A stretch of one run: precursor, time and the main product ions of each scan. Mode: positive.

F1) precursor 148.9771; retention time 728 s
strong (>30%): 65.039 121.029 148.977
medium (5-30%): 84.046 121.967 125.961 131.033 140.910

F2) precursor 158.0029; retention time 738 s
strong (>30%): 97.008 125.003
medium (5-30%): 106.992

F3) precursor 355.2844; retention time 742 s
strong (>30%): 144.081
medium (5-30%): 57.071 71.086 194.118 212.128 355.283
weak (<5%): 170.831 330.203

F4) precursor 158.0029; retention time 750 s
strong (>30%): 97.008 125.003
medium (5-30%): 106.992

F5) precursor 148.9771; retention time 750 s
strong (>30%): 121.029 121.966 148.977
medium (5-30%): 71.087 75.933 143.927

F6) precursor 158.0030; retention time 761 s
strong (>30%): 97.008 125.003
medium (5-30%): 106.992

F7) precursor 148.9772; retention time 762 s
strong (>30%): 121.029 148.978
medium (5-30%): 65.039 76.019 125.961

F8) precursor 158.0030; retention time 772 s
strong (>30%): 97.008 125.003
medium (5-30%): 106.993

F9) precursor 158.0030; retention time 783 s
strong (>30%): 97.008 125.003
medium (5-30%): 106.992

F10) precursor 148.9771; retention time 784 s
strong (>30%): 121.029 125.961
medium (5-30%): 65.040 121.967 123.984 148.977

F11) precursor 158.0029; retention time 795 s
strong (>30%): 97.008 125.003
medium (5-30%): 106.992

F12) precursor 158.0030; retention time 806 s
strong (>30%): 97.008 125.003
medium (5-30%): 106.993

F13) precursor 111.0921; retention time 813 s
strong (>30%): 78.995 88.005 97.010
medium (5-30%): 55.019 55.055 69.093 69.935 75.934 78.999 83.050 83.109 84.082 106.015 111.092

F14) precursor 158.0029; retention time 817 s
strong (>30%): 97.008 125.003
medium (5-30%): 106.992
weak (<5%): 134.012

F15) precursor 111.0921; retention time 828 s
strong (>30%): 88.005 97.010 111.092
medium (5-30%): 55.055 69.935 78.995 78.999 83.061 94.066 106.015
weak (<5%): 70.066 70.921 75.936

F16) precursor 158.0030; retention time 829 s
strong (>30%): 97.008 125.003
medium (5-30%): 106.992

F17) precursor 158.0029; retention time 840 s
strong (>30%): 97.008 125.003
medium (5-30%): 106.992

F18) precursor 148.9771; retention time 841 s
strong (>30%): 121.029 148.977
medium (5-30%): 57.083 82.065 107.951

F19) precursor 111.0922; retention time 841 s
strong (>30%): 88.005 97.010 111.092
medium (5-30%): 55.055 70.066 78.995 106.015
weak (<5%): 69.045 69.071 69.935 81.117

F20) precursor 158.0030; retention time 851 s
strong (>30%): 97.008 125.003
medium (5-30%): 106.992

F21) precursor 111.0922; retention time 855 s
strong (>30%): 88.005 97.010
medium (5-30%): 55.055 69.071 69.935 70.066 78.995 83.061 106.016 111.092
weak (<5%): 57.936 78.999 83.050 84.081 93.045 97.100

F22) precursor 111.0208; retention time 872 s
strong (>30%): 78.995 88.005 97.010 106.015 111.021
medium (5-30%): 55.019 55.055 69.935 83.050 87.005 106.021

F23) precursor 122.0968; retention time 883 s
strong (>30%): 122.097
medium (5-30%): 71.941 88.024 116.967

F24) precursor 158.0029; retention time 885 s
strong (>30%): 97.008 125.003
medium (5-30%): 106.992

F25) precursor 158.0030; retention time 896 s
strong (>30%): 97.008 125.003
medium (5-30%): 106.992

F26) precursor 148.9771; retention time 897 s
strong (>30%): 121.029 148.978
medium (5-30%): 52.898 111.044 121.039 125.961

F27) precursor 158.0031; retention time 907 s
strong (>30%): 97.008 125.003
medium (5-30%): 106.992

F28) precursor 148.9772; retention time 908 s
strong (>30%): 105.034 121.029
medium (5-30%): 75.917 92.010 105.128 121.037 121.967 142.818 148.977

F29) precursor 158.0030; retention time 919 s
strong (>30%): 97.008 125.003
medium (5-30%): 106.993

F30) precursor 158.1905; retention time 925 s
strong (>30%): 97.008 125.003 158.190
medium (5-30%): 106.992
weak (<5%): 55.935

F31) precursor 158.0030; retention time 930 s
strong (>30%): 97.008 125.003
medium (5-30%): 106.992

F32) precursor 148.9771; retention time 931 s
strong (>30%): 105.034 121.029 125.961
medium (5-30%): 51.963 72.938 75.956 75.995

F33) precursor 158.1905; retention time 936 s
strong (>30%): 97.008 125.003 158.191
medium (5-30%): 55.935 106.992 146.962

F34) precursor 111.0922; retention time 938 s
strong (>30%): 88.005 97.010
medium (5-30%): 55.055 69.071 69.935 78.995 83.050 106.015 111.092

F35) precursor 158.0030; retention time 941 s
strong (>30%): 97.008 125.003
medium (5-30%): 106.992

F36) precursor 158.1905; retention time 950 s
strong (>30%): 97.008 125.003
medium (5-30%): 106.992 158.190
weak (<5%): 153.956

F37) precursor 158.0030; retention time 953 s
strong (>30%): 97.008 125.003
medium (5-30%): 106.993

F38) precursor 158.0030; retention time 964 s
strong (>30%): 97.008 125.003
medium (5-30%): 106.992

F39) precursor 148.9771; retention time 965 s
strong (>30%): 121.029
medium (5-30%): 59.903 60.015 65.039 121.037 125.961

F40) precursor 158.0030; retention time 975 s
strong (>30%): 97.008 125.003
medium (5-30%): 106.992

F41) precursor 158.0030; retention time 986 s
strong (>30%): 97.008 125.003
medium (5-30%): 106.993

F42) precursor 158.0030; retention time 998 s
strong (>30%): 97.008 125.003
medium (5-30%): 106.992

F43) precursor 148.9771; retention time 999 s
strong (>30%): 121.029 121.966
medium (5-30%): 65.040

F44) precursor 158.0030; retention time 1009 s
strong (>30%): 97.008 125.003
medium (5-30%): 106.992

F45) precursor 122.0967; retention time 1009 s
strong (>30%): 122.097
medium (5-30%): 116.967
weak (<5%): 71.941 89.952 105.033

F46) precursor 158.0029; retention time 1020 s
strong (>30%): 97.008 125.003
medium (5-30%): 106.992

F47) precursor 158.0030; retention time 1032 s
strong (>30%): 97.008 125.003
medium (5-30%): 106.993

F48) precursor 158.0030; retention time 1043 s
strong (>30%): 97.008 125.003
medium (5-30%): 106.992

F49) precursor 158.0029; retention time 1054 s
strong (>30%): 97.008 125.003
medium (5-30%): 106.992

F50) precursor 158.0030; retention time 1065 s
strong (>30%): 97.008 125.003
medium (5-30%): 106.993

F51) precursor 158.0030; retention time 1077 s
strong (>30%): 97.008 125.003
medium (5-30%): 106.993

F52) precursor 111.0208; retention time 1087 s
strong (>30%): 88.005 97.010 111.021
medium (5-30%): 69.935 78.995 87.005 96.010 106.015

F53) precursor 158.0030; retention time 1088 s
strong (>30%): 97.008 125.003
medium (5-30%): 106.992

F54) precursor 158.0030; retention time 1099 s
strong (>30%): 97.008 125.003
medium (5-30%): 106.992

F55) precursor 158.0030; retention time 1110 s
strong (>30%): 97.008 125.003
medium (5-30%): 106.992

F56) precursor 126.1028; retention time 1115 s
strong (>30%): 84.960 102.949 102.971 120.981
medium (5-30%): 56.966 57.936 84.938 120.959

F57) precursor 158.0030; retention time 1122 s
strong (>30%): 97.008 125.003
medium (5-30%): 106.992

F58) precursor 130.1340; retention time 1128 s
strong (>30%): 97.008
medium (5-30%): 72.082 78.998 87.005 94.012 96.010 113.108 113.964 120.024 126.078
weak (<5%): 55.060 85.117

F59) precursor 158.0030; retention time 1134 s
strong (>30%): 97.008 125.003
medium (5-30%): 106.992
weak (<5%): 78.998

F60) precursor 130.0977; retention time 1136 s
strong (>30%): 87.004 97.008
medium (5-30%): 75.937 78.998 84.045 96.010 98.134 113.964 120.024

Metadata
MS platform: Q Exactive
Run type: pooled QC
Method: iterative inclusion list acquisition
Study: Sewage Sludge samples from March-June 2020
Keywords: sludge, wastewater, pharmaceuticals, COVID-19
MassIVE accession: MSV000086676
